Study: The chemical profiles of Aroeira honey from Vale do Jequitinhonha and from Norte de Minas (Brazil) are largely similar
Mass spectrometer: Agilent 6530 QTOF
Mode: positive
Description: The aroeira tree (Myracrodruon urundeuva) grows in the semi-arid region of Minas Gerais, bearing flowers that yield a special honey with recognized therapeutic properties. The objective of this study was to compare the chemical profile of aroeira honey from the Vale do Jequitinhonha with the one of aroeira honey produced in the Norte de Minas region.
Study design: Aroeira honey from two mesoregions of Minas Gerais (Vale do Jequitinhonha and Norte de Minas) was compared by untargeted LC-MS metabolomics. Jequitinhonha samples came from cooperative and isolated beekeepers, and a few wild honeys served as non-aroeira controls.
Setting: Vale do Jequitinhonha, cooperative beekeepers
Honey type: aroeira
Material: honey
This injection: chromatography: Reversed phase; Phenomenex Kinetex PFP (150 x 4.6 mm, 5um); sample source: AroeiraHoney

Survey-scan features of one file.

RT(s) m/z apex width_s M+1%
407 353.302 1.2e3 15 -
407 162.127 1.7e3 9 -
407 132.103 1.3e3 13 -
407 441.801 1.1e3 37 -
407 143.062 1.1e3 7 -
408 283.121 2.5e3 4 -
408 140.953 1.3e3 10 -
408 446.202 1.9e3 5 -
408 232.156 1.6e3 5 -
408 179.085 1.4e3 3 -
409 144.082 1.3e3 4 -
409 409.161 1.8e3 4 -
410 116.931 1.3e3 28 -
410 395.180 2.0e3 4 -
410 134.893 1.7e3 26 -
410 227.126 1.6e3 7 -
410 152.980 1.5e3 24 -
411 274.118 4.0e3 3 -
411 156.076 3.3e3 3 -
411 230.128 3.2e3 4 -
411 342.107 2.3e3 4 35
411 225.110 1.4e3 6 -
411 398.220 1.1e3 3 -
412 256.108 2.0e3 4 -
412 141.001 1.9e3 5 -
412 230.174 1.2e3 6 -
412 114.066 1.1e3 32 -
412 125.022 1.1e3 5 -
412 170.995 1.5e3 5 -
413 173.107 3.4e3 4 -
413 501.157 2.8e3 4 24
413 175.920 1.6e3 11 -
413 185.111 1.5e3 35 -
413 138.964 1.5e3 18 -
413 157.075 1.4e3 9 -
413 131.066 1.3e3 4 -
413 316.995 1.1e3 21 -
413 262.109 1.9e3 8 -
413 134.060 1.8e3 4 -
413 243.119 1.7e3 6 -
413 234.148 1.6e3 15 -
413 144.080 1.2e3 13 -
413 102.945 1.1e3 16 -
414 221.092 3.1e3 13 -
414 262.106 2.0e3 5 -
414 148.076 1.9e3 6 -
414 193.930 1.5e3 21 -
414 150.112 1.5e3 16 -
414 284.149 4.6e3 5 -
414 299.129 1.8e3 7 -
414 188.071 1.3e3 5 -
414 261.131 1.2e3 15 -
415 298.129 4.9e3 6 -
415 367.151 4.0e3 4 29
415 234.113 2.8e3 6 -
415 149.054 1.7e3 4 -
415 252.124 1.5e3 7 -
415 120.044 1.5e3 6 -
415 161.061 1.4e3 9 -
415 262.143 2.0e3 6 -
415 192.064 2.0e3 3 -
415 174.056 1.8e3 6 -
416 133.927 1.8e3 30 -
416 148.040 1.3e3 4 -
416 174.054 1.3e3 6 -
416 194.118 2.7e3 6 -
416 141.002 1.7e3 43 -
416 153.137 1.6e3 12 -
416 164.072 1.1e3 6 -
416 237.089 1.1e3 5 -
417 177.101 1.6e3 4 -
417 339.155 1.3e3 13 -
417 162.132 1.3e3 5 -
417 366.213 1.2e3 10 -
418 401.192 2.3e3 9 -
418 162.129 1.5e3 7 -
418 294.134 1.4e3 10 -
418 132.004 1.1e3 6 -
418 218.110 1.1e3 10 -
418 329.171 1.7e3 10 -
418 349.178 1.6e3 4 -
418 149.060 1.5e3 7 -
418 341.123 1.2e3 4 -
418 309.122 1.1e3 3 -
419 250.107 1.8e3 4 -
419 337.139 1.3e3 5 -
419 135.044 1.1e3 39 -
419 391.287 1.7e3 9 -
419 383.147 1.1e3 15 -
420 231.084 1.6e3 8 -
420 150.113 1.3e3 13 -
420 146.060 4.2e3 8 -
420 234.149 1.8e3 26 -
421 131.930 3.6e3 130 -
421 131.071 1.1e3 3 -
422 223.063 1.2e3 4 -
422 227.126 3.3e3 3 -
422 414.269 1.5e3 26 -
422 127.073 1.3e3 12 -
422 109.943 1.2e3 2 -
422 303.143 1.1e3 11 -
422 108.080 1.1e3 9 -
423 152.903 2.2e3 58 -
423 105.033 1.1e3 20 -
423 106.065 4.7e3 23 -
423 204.100 1.9e3 5 -
423 252.122 1.5e3 6 -
423 319.128 1.2e3 4 -
424 395.182 2.1e3 4 -
424 206.117 2.1e3 4 -
424 141.959 1.3e3 27 -
424 337.135 1.1e3 7 -
425 113.964 2.2e3 26 -
425 176.071 1.8e3 51 -
425 309.124 1.3e3 9 -
426 136.075 2.8e3 4 -
426 138.965 1.3e3 8 -
427 446.202 1.9e3 11 -
427 170.998 1.4e3 4 -
427 118.065 1.3e3 5 -
427 329.143 2.1e3 9 22
427 329.168 1.7e3 3 -
428 134.060 1.2e3 7 -
428 501.159 2.2e3 5 -
428 151.086 1.9e3 4 -
428 231.085 1.5e3 3 -
429 107.049 3.3e3 5 -
429 189.101 1.8e3 3 -
429 207.032 1.2e3 22 -
429 243.120 4.4e3 5 -
429 309.095 3.6e3 5 -
429 110.975 2.3e3 32 -
429 123.099 1.7e3 9 -
429 265.023 1.7e3 46 -
430 529.150 1.5e3 3 -
430 116.933 1.3e3 6 -
430 145.076 1.2e3 4 -
430 276.124 3.7e3 4 -
430 512.374 1.9e3 5 -
430 231.082 1.2e3 14 -
431 349.140 4.8e3 4 -
431 145.079 1.2e3 6 -
431 216.122 1.1e3 5 -
431 154.977 1.1e3 8 -
432 339.105 2.4e3 19 -
432 122.968 1.6e3 13 -
432 391.283 1.4e3 5 -
432 273.183 1.1e3 13 -
432 299.112 2.3e3 4 -
432 303.146 1.2e3 2 -
433 297.241 1.7e3 13 -
433 132.101 1.5e3 17 -
433 134.096 1.2e3 16 -
434 391.186 1.7e3 5 -
434 389.180 1.5e3 7 -
434 268.143 1.6e3 10 -
434 154.973 1.1e3 4 -
435 329.172 1.4e3 21 -
435 109.067 1.3e3 7 -
435 109.100 1.3e3 6 -
436 244.942 2.3e3 70 -
436 289.097 2.2e3 4 -
436 110.071 1.2e3 8 -
436 133.053 3.0e3 5 -
436 169.121 1.3e3 4 -
436 127.072 1.2e3 7 -
436 151.112 1.1e3 6 -
437 247.108 1.7e3 4 -
437 175.089 1.2e3 6 -
437 351.078 1.2e3 18 -
437 180.087 1.1e3 4 -
437 167.034 1.1e3 27 -
437 194.118 3.3e3 6 19
437 117.057 2.8e3 8 -
437 149.059 2.7e3 8 -
437 192.102 2.1e3 10 -
437 123.116 2.1e3 14 -
437 166.086 2.0e3 4 -
437 193.931 1.5e3 12 -
437 146.096 1.1e3 10 -
438 395.182 2.7e3 3 34
438 132.045 2.0e3 5 -
438 417.164 1.9e3 4 -
438 279.160 1.6e3 9 -
438 393.298 1.5e3 36 26
438 492.148 1.2e3 4 -
438 277.119 1.2e3 2 -
438 160.112 1.1e3 10 -
438 186.149 4.8e3 33 20
439 147.066 1.1e3 5 -
439 191.117 4.6e3 3 -
439 133.927 1.8e3 45 -
439 132.102 1.5e3 16 -
440 208.132 1.3e3 4 -
440 315.157 1.3e3 42 -
440 101.039 3.0e3 5 -
440 109.044 2.2e3 3 -
440 111.060 1.9e3 4 -
440 365.105 1.3e3 20 -
441 167.048 2.7e3 4 -
